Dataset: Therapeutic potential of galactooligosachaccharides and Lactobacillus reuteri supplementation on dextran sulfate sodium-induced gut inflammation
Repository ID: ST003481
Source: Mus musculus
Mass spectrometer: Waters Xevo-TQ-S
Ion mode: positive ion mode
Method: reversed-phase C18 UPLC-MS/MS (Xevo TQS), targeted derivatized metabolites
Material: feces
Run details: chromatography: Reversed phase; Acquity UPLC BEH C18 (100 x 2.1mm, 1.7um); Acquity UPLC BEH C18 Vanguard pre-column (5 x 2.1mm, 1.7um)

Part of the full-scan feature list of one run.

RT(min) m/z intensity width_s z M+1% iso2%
5.49 131.900 1.0e4 2 - - -
5.51 381.200 2.6e4 1 - - -
5.52 546.200 1.8e4 2 - - -
5.54 320.030 5.9e6 2 - - -
5.54 446.200 6.9e5 2 - - -
5.54 287.800 4.8e3 2 - - -
5.56 560.200 1.3e4 1 - - -
5.58 315.100 7.2e4 4 - - -
5.61 408.030 8.5e5 2 - - -
5.62 405.100 2.5e7 3 - - -
5.62 546.200 1.1e4 3 - - -
5.63 381.200 8.3e3 2 - - -
5.68 446.200 1.0e6 3 - - -
5.70 131.900 1.2e4 2 - - -
5.73 381.200 9.9e3 3 - - -
5.74 287.800 2.4e4 1 - - -
5.74 315.100 8.6e3 3 - - -
5.74 408.030 2.7e4 2 - - -
5.74 546.200 2.6e4 3 - - -
5.76 131.900 5.3e3 3 - - -
5.78 560.200 2.5e4 3 - - -
5.79 384.200 1.4e4 3 - - -
5.84 381.200 6.9e3 3 - - -
5.84 560.200 6.8e4 1 - - -
5.84 546.200 4.4e4 3 - - -
5.84 315.100 7.1e3 2 - - -
5.85 446.200 1.0e5 4 - - -
5.85 320.030 2.3e4 3 - - -
5.86 287.800 2.5e3 1 - - -
5.88 131.900 8.4e3 5 - - -
5.88 381.200 1.1e4 3 - - -
5.91 405.100 1.7e4 1 - - -
5.93 131.900 8.8e3 2 - - -
5.94 287.800 1.0e3 3 - - -
5.94 343.100 1.1e3 2 - - -
5.94 417.100 1.0e3 2 - - -
